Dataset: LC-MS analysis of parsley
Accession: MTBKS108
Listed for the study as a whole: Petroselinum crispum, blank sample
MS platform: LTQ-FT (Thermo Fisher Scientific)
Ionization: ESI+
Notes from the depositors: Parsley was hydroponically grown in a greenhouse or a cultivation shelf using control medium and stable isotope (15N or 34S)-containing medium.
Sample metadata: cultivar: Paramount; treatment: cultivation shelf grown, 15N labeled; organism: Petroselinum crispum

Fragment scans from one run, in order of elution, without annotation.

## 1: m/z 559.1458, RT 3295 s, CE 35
dominant [> 25 %] at m/z 311.1337 396.2009 541.2629 542.1913.
intermediate [5–25 %] at m/z 217.1143 218.8838 265.0465 271.1167 289.1218 312.1672 346.7542 377.4191 395.2104 440.4017 455.3406 466.1339 501.3827 504.8104 513.1771 524.2209 527.2206 550.6819.

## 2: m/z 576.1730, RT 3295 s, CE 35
dominant [> 25 %] at m/z 395.0641 558.8086.
intermediate [5–25 %] at m/z 557.9716.

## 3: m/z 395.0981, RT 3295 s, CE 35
dominant [> 25 %] at m/z 146.9490.
intermediate [5–25 %] at m/z 147.9486 291.0780 377.1389.
minor [≤ 5 %] at m/z 119.0291.

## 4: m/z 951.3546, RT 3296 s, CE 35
dominant [> 25 %] at m/z 271.1800 519.1498.
intermediate [5–25 %] at m/z 433.1857 703.3755 933.3181.
minor [≤ 5 %] at m/z 685.4722.

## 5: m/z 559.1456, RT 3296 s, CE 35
dominant [> 25 %] at m/z 273.1754 311.1757 395.1293 523.3065 541.2559 542.5851.
intermediate [5–25 %] at m/z 247.0839 256.1252 257.2983 269.0482 293.2139 333.4045 377.1380 379.2243 414.3953 455.1808 478.1808 485.3246 493.1493 515.3859 525.5212 530.0731.

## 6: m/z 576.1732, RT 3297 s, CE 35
dominant [> 25 %] at m/z 395.1420 558.6357.
intermediate [5–25 %] at m/z 557.7140.

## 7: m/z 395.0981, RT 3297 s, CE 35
dominant [> 25 %] at m/z 146.9325.
intermediate [5–25 %] at m/z 148.0307 291.0934 377.1494.
minor [≤ 5 %] at m/z 118.9310.

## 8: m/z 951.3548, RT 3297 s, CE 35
dominant [> 25 %] at m/z 271.0757 519.1483.
intermediate [5–25 %] at m/z 433.1145 685.3073 703.3065 933.3199.

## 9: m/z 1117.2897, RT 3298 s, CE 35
dominant [> 25 %] at m/z 599.2955 617.2925 1098.8337.
intermediate [5–25 %] at m/z 341.0740 377.3228 460.9500 568.9905 587.4784 955.5435 1099.6761.

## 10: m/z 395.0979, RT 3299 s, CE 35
dominant [> 25 %] at m/z 146.9233.
intermediate [5–25 %] at m/z 119.0311 148.0058 291.1058 377.1354.

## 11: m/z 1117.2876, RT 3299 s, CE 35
dominant [> 25 %] at m/z 617.3302 743.2191.
intermediate [5–25 %] at m/z 587.5864.

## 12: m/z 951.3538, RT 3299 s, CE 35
dominant [> 25 %] at m/z 271.1358 519.1695.
intermediate [5–25 %] at m/z 433.1656 703.4167 933.2883.
minor [≤ 5 %] at m/z 685.4091.

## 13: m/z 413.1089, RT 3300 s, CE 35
dominant [> 25 %] at m/z 394.4112 395.3106.
intermediate [5–25 %] at m/z 147.0982 155.1178 224.0931 279.1798 282.7477 298.0041 313.3279 318.2490 322.3804 323.0870 324.2228 347.2753 350.7627 357.3676 366.0050 368.4532 369.3762 385.4500 399.0212.

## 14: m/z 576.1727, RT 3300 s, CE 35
dominant [> 25 %] at m/z 395.1096 558.6417.
intermediate [5–25 %] at m/z 396.1581 557.9418.

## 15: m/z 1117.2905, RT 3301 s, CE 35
dominant [> 25 %] at m/z 617.2543 1102.2292 1103.7948.
intermediate [5–25 %] at m/z 568.7236 591.0322 1001.5811.

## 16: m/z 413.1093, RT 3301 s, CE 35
dominant [> 25 %] at m/z 254.2980 299.3202 313.1030 369.0754 394.2906 395.3044.
intermediate [5–25 %] at m/z 126.8594 203.9176 340.1985 369.8381 376.4340 378.3631 384.2852 403.1728.

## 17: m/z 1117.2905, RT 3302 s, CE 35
dominant [> 25 %] at m/z 521.1413 617.2338 985.0875.
intermediate [5–25 %] at m/z 432.0771 587.5813 588.4154 599.2355 618.5403 730.7015 817.3032 1073.3386 1083.5896 1100.4146.

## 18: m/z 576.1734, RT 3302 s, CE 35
dominant [> 25 %] at m/z 395.1240 558.6748.
intermediate [5–25 %] at m/z 396.2115 557.9902 559.5653.

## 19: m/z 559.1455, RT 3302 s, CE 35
dominant [> 25 %] at m/z 395.1785 415.3774 543.3143.
intermediate [5–25 %] at m/z 230.9893 265.1248 271.2448 273.2856 289.2420 290.8146 397.1143 414.1547 431.1978 495.4538 501.4701 502.9797 517.5643 525.3881 527.5748 552.0660.
minor [≤ 5 %] at m/z 308.2709 456.3583 505.9631.

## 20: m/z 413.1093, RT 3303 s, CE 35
dominant [> 25 %] at m/z 174.1217 180.1988 193.1629 246.1105 248.1161 317.3276 339.8867 368.8260 370.3288 394.0744 395.3460.
intermediate [5–25 %] at m/z 141.9983 143.0006 201.1220 220.1654 235.1462 399.2058.

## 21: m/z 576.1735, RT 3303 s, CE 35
dominant [> 25 %] at m/z 395.0287 558.6517.
intermediate [5–25 %] at m/z 396.1223.

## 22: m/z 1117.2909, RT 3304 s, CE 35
dominant [> 25 %] at m/z 396.0292 404.3788 587.4901 599.1608 600.1299 617.3716 618.0574 789.9379 839.4053 893.5778 952.9476 954.8676 973.9230 986.8875 995.9917 1009.3928 1055.7054 1074.6832 1085.5176.
intermediate [5–25 %] at m/z 730.1299 868.0704 1099.1643.

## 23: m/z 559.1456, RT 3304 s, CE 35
dominant [> 25 %] at m/z 395.0853 396.2277 397.2704 415.3008 543.2974 551.8084.
intermediate [5–25 %] at m/z 171.0302 245.1958 313.1410 385.3156 390.2117 431.2457 436.8685 473.2919 485.3812 497.3005 498.0364 515.2867 525.3873 531.5793 539.4986 542.3891.

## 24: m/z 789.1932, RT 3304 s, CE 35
dominant [> 25 %] at m/z 395.1918 425.1196 607.1705 727.1568 753.1942.
intermediate [5–25 %] at m/z 231.0538 255.1428 273.1469 287.1518 288.2193 298.7957 359.1891 377.0873 541.1628 588.9896 625.2490 685.2458 770.3034 771.2958.
minor [≤ 5 %] at m/z 271.2045 338.9932.

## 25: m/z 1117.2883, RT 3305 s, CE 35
dominant [> 25 %] at m/z 617.2423 618.3303.
intermediate [5–25 %] at m/z 519.1072 538.4408 539.1534 571.6195 599.1184 629.2263 725.9948 850.0895 868.3391 955.3911 1068.4253 1097.0342 1099.2297.

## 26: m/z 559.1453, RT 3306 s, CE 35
dominant [> 25 %] at m/z 395.1037 415.2132 515.3586 542.3099 543.4297.
intermediate [5–25 %] at m/z 258.2286 289.2361 301.3412 311.7160 313.0782 393.3150 396.0109 397.1200 471.2861 479.3578 480.5282 482.7350 507.9808 510.0903 525.3685 544.5386 552.2438.

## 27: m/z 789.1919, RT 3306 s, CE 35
dominant [> 25 %] at m/z 395.1789 425.1144 727.2966 753.1884.
intermediate [5–25 %] at m/z 231.0686 255.1383 273.1134 287.2305 288.1357 320.9619 339.0965 359.1265 377.1456 541.1179 607.2372 625.2843 685.1859 703.1934 770.7045 771.3442.
minor [≤ 5 %] at m/z 298.7929 503.3228.

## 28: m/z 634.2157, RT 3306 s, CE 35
dominant [> 25 %] at m/z 453.1376 615.3791 616.5032.
intermediate [5–25 %] at m/z 271.0508 291.1296 440.3127 573.2527 574.5128 589.5751 602.3942.
minor [≤ 5 %] at m/z 242.0222 509.1926 601.6771.

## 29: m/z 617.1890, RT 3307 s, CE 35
dominant [> 25 %] at m/z 423.2852 424.4120 573.3912 600.4019.
intermediate [5–25 %] at m/z 313.2221 314.1870 348.9620 393.4479 397.3035 435.3653 437.3636 438.4586 490.1578 492.3764 551.1575 560.7532 574.4146 590.5543 591.4210 599.3223 603.4253 608.7424.

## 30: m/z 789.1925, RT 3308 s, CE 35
dominant [> 25 %] at m/z 395.0911 425.0789 607.1806 625.1600 727.2924 753.1760 771.2657.
intermediate [5–25 %] at m/z 231.1428 255.1393 273.1709 287.2038 288.2094 320.9859 339.1566 357.0527 359.1150 377.1252 541.2120 685.2529 703.2697 726.6293 770.4006.

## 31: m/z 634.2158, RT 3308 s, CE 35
dominant [> 25 %] at m/z 453.1257 615.3788 616.5776.
intermediate [5–25 %] at m/z 271.0860 439.4291 452.4142 469.8723 518.9862 589.1708 590.2417 601.4043 602.3264.
minor [≤ 5 %] at m/z 412.2905 547.5038 588.3199 606.4829.

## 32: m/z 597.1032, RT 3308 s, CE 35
dominant [> 25 %] at m/z 433.1526 553.1899.
intermediate [5–25 %] at m/z 389.1715 502.3097 511.1924.
minor [≤ 5 %] at m/z 579.3286.

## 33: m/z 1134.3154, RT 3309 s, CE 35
dominant [> 25 %] at m/z 603.2932 604.5830 970.3503 1115.1956.
intermediate [5–25 %] at m/z 435.1811 453.0943 499.3690 585.3785 748.5270 756.8461 804.9581 1014.0098 1044.3937 1073.5781 1106.5388 1115.9945.

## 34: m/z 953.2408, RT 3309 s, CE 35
dominant [> 25 %] at m/z 271.1478 519.1791 520.2022.
intermediate [5–25 %] at m/z 272.1257 704.4295 934.2841.
minor [≤ 5 %] at m/z 433.1425 686.2991.

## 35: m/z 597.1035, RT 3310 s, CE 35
dominant [> 25 %] at m/z 433.1126 553.1303.
intermediate [5–25 %] at m/z 502.0946 511.1955 579.4186.
minor [≤ 5 %] at m/z 389.0424.

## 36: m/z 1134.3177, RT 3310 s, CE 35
dominant [> 25 %] at m/z 801.4232 953.6284 1079.5714 1089.1287 1102.5863 1116.9480.

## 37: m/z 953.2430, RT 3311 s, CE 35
dominant [> 25 %] at m/z 271.0836 272.1849 519.1521 520.1267.
intermediate [5–25 %] at m/z 433.1816 434.0890 704.3349 934.3450.
minor [≤ 5 %] at m/z 521.1601 686.3481 916.4022.

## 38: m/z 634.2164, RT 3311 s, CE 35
dominant [> 25 %] at m/z 452.9597 601.4057 615.2759 616.3259.
intermediate [5–25 %] at m/z 271.1474 395.0193 414.3522 558.4651 589.5727 590.4488 602.2320 604.9760 611.4956 617.0089 617.8905 618.5395.
minor [≤ 5 %] at m/z 211.2571 272.1414 455.3249 485.2364 491.2015 585.7493.

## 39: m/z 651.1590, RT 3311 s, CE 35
dominant [> 25 %] at m/z 271.0847 519.1323.
intermediate [5–25 %] at m/z 272.0688 520.1510 565.1041.
minor [≤ 5 %] at m/z 433.1235.

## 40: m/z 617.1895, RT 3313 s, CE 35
dominant [> 25 %] at m/z 313.1067 397.2443 423.2630 572.3829 573.4669 598.5365 599.4210.
intermediate [5–25 %] at m/z 267.2010 269.3120 293.2484 369.2460 411.2964 437.3823 450.9709 453.0577 497.1025 534.7692 568.9814 570.4509 571.5601 578.1862 585.3600.

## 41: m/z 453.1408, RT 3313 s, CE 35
dominant [> 25 %] at m/z 146.9381 291.1366 435.1468.
intermediate [5–25 %] at m/z 165.0444 271.0749 289.0532 309.1111 351.2315 417.2492.
minor [≤ 5 %] at m/z 231.1478 255.1418.

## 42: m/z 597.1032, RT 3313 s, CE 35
dominant [> 25 %] at m/z 433.1262 553.1420.
intermediate [5–25 %] at m/z 389.1664 502.3291 511.1990 578.3724 579.3531.

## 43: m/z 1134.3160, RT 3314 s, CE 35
dominant [> 25 %] at m/z 585.4026 586.7047 665.3599 729.0425 811.4545 896.7919 1089.1484 1112.0258.
intermediate [5–25 %] at m/z 590.2783 895.3687 967.7208.

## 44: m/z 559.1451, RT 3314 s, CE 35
dominant [> 25 %] at m/z 395.1502 541.3655.
intermediate [5–25 %] at m/z 377.2478 455.2798 540.5303 543.3151.
minor [≤ 5 %] at m/z 277.1884 311.2967 369.3091 453.7128 477.2288 497.2609 513.2719 516.4456.

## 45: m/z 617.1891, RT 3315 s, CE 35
dominant [> 25 %] at m/z 313.0762 423.2272 572.5759 573.4612 598.2531 599.2883.
intermediate [5–25 %] at m/z 295.1641 364.3002 368.2561 397.3448 422.1628 434.9656 437.1511 447.5121 449.1262 451.2733 452.9056 463.3254 491.4034 531.2665 534.9882 585.3040.

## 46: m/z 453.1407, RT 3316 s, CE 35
dominant [> 25 %] at m/z 146.9703 291.1465 435.1297.
intermediate [5–25 %] at m/z 230.9321 255.1165 289.2060 309.0690 351.0406 417.3315.
minor [≤ 5 %] at m/z 165.0166 270.9311.

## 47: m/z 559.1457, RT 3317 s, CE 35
dominant [> 25 %] at m/z 395.2158 541.2495.
intermediate [5–25 %] at m/z 455.1992 515.4052.

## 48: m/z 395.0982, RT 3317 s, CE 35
dominant [> 25 %] at m/z 146.9467.
intermediate [5–25 %] at m/z 291.0746 377.2018.
minor [≤ 5 %] at m/z 119.0025 165.0503.

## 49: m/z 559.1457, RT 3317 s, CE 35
dominant [> 25 %] at m/z 293.3318 379.1849 395.2199 515.0497 541.2360 542.3726.
intermediate [5–25 %] at m/z 263.1738 291.0258 311.1358 315.2164 385.1679 411.3958 427.1310 457.1618 473.1537 484.4831 493.4780 497.4344 513.2620 524.6993 530.6771 550.5157.

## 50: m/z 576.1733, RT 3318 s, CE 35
dominant [> 25 %] at m/z 395.1006 558.6982.
intermediate [5–25 %] at m/z 557.6677.

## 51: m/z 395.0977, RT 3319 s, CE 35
dominant [> 25 %] at m/z 146.9292.
intermediate [5–25 %] at m/z 291.1663 377.0985.
minor [≤ 5 %] at m/z 118.9924 165.0333.

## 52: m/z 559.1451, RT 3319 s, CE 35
dominant [> 25 %] at m/z 293.1528 367.2902 395.2278 497.2377 515.3362 541.3119 542.2745 550.2225.
intermediate [5–25 %] at m/z 279.1747 347.3051 351.3486 361.9028 386.1626 388.2214 396.1214 401.2345 412.9977 430.4346 438.2878 516.5244 527.0844 533.6157.

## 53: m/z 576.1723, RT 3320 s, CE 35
dominant [> 25 %] at m/z 395.1041 558.5862.
intermediate [5–25 %] at m/z 557.4952.

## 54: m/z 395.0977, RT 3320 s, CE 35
dominant [> 25 %] at m/z 146.9173.
intermediate [5–25 %] at m/z 148.0033 291.0780 377.1726.
minor [≤ 5 %] at m/z 119.0113.

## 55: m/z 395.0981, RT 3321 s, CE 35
dominant [> 25 %] at m/z 146.9214.
intermediate [5–25 %] at m/z 165.0088 291.0699 377.1455.
minor [≤ 5 %] at m/z 118.9282.

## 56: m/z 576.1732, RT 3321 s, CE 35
dominant [> 25 %] at m/z 395.1526 558.7459.
intermediate [5–25 %] at m/z 557.3676 558.0132.

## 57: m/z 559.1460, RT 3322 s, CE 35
dominant [> 25 %] at m/z 293.1299 394.1942 523.2952 524.2014 541.3315 542.3113.
intermediate [5–25 %] at m/z 270.9800 333.3756 340.0731 341.2162 373.2236 379.1993 387.4568 395.1656 437.2717 513.4604 514.6739 515.3928 524.9467 533.3486 543.0116 551.5789.

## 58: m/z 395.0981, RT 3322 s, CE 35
dominant [> 25 %] at m/z 146.9038.
intermediate [5–25 %] at m/z 148.0270 291.0690 377.1816.
minor [≤ 5 %] at m/z 118.9989.

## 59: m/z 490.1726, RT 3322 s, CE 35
dominant [> 25 %] at m/z 271.1261 272.1263 342.3721.
intermediate [5–25 %] at m/z 341.6653 343.1724 460.8335 471.1856.
minor [≤ 5 %] at m/z 488.4698.

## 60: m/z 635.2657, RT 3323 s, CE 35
dominant [> 25 %] at m/z 591.3093 617.1697.
intermediate [5–25 %] at m/z 467.2871 590.5089.

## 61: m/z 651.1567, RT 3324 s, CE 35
dominant [> 25 %] at m/z 271.0614 519.1509.
intermediate [5–25 %] at m/z 272.1019 520.1288 565.1009.
minor [≤ 5 %] at m/z 433.1103 475.1685.

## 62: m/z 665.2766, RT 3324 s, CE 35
dominant [> 25 %] at m/z 541.1650 633.2845 646.7266 647.3814.
intermediate [5–25 %] at m/z 271.1965 371.0911 417.1020 493.1907 507.0806 509.2235 511.3569 525.3282 615.1251 621.3497 629.2228 632.5204.
minor [≤ 5 %] at m/z 510.3777 517.2218 589.4160.

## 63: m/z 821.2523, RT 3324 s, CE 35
dominant [> 25 %] at m/z 271.0814 519.2044.
intermediate [5–25 %] at m/z 433.2294 573.2424.
